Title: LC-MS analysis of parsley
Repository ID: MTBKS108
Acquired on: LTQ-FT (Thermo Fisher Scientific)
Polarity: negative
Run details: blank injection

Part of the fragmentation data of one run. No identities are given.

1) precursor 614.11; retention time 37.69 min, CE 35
465.24 85
471.84 88
481.55 52
552.45 60
569.01 100
569.96 63
571.09 59
595.93 81
597.58 53
607.11 63

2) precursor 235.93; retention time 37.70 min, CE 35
145.83 100
191.80 17
217.15 11
218.21 9

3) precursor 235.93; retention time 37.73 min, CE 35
145.92 100
191.93 10
207.02 3
217.03 11
218.10 23

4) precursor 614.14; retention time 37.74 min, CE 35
370.03 20
414.54 31
525.97 22
527.84 18
546.04 30
550.76 20
568.40 52
591.68 94
595.57 100
609.11 28

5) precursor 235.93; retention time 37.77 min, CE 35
145.95 100
147.91 4
191.31 5
191.95 19
217.15 15
218.06 20

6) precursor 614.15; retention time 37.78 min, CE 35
544.84 52
550.63 38
551.36 68
562.08 100
567.82 48
581.85 83
585.14 83
585.86 44
594.76 29
595.73 97

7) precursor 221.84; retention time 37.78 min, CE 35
164.20 6
176.02 5
177.95 31
184.06 3
185.81 8
203.71 100
221.90 8

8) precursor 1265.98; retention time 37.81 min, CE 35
1005.90 36
1106.03 100
1247.95 20

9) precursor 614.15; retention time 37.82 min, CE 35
413.21 83
517.81 35
542.07 23
551.71 50
567.80 20
569.40 100
572.29 34
590.97 61
596.68 94
606.06 28

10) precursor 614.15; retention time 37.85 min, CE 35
470.32 22
541.81 57
546.33 100
549.97 28
568.26 85
570.21 68
570.98 83
584.57 55
595.96 44
606.52 27

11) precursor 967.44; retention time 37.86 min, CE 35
673.19 53
807.13 84
917.81 100
948.43 18
949.65 86
958.79 37
967.28 33

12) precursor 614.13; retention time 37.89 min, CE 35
373.72 15
525.75 18
566.24 15
567.90 54
570.16 94
593.81 25
595.93 91
597.33 90
605.08 40
606.79 100

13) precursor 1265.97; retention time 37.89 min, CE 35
1025.36 29
1106.07 94
1229.72 100
1247.82 48

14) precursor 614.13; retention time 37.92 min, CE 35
506.49 14
511.06 15
545.17 13
545.88 10
546.77 11
552.78 58
556.90 23
577.76 22
595.94 100
596.83 16

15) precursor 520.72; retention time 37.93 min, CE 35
261.14 79
406.14 97
460.07 74
474.58 66
475.48 100
488.64 41
492.75 67
501.43 79
511.32 73
520.67 80

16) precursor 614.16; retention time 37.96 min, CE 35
529.93 48
539.29 20
545.75 57
566.18 34
567.78 7
570.19 12
579.08 13
595.86 100
596.90 85

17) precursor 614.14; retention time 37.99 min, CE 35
358.10 9
472.22 12
530.24 19
540.65 60
555.64 54
568.46 100
594.98 61
596.16 28

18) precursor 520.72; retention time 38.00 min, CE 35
374.91 92
391.02 56
446.96 55
458.90 68
474.03 35
476.97 69
489.01 30
497.48 57
502.59 100
511.93 63

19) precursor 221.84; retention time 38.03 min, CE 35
154.18 6
175.97 15
177.98 5
202.15 3
203.86 100
204.70 3
206.75 4
222.12 8

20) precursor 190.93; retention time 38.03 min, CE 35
146.88 51
173.07 100

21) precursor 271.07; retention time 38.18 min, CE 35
173.08 4
199.14 5
225.10 100
227.07 6
228.96 3
252.56 17
253.22 26
255.78 3

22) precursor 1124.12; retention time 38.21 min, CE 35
1079.76 32
1098.49 100

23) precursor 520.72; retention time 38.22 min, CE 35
218.81 14
364.88 43
436.03 69
459.29 18
474.95 32
476.89 54
484.02 54
484.85 23
503.07 100
512.75 62

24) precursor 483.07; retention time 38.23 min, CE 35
310.92 41
322.97 77
335.13 44
344.78 20
409.49 27
419.73 19
421.36 29
437.14 27
464.79 100
474.18 46

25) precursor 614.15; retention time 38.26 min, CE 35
550.10 71
558.72 100
567.90 33
570.26 52
577.90 42
591.39 44
596.09 59
597.04 57
597.84 78
598.63 99

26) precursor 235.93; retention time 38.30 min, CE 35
145.91 100
147.94 4
191.30 5
191.96 23
217.06 40
218.02 20

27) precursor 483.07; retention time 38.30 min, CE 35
310.25 19
369.19 43
421.03 21
427.05 27
436.77 77
437.46 18
441.35 52
450.64 68
464.78 100
473.69 24

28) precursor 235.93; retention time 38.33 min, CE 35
145.88 100
174.03 6
191.38 6
191.99 14
198.86 4
217.15 26
218.10 36
230.51 6

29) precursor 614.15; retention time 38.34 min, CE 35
537.77 22
557.52 25
560.35 22
567.97 17
570.01 52
570.76 24
593.63 23
596.17 100
598.14 23
605.78 62

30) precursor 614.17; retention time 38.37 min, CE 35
468.18 48
538.23 95
550.05 60
568.12 29
569.97 12
591.72 36
592.34 66
595.97 100
597.15 16
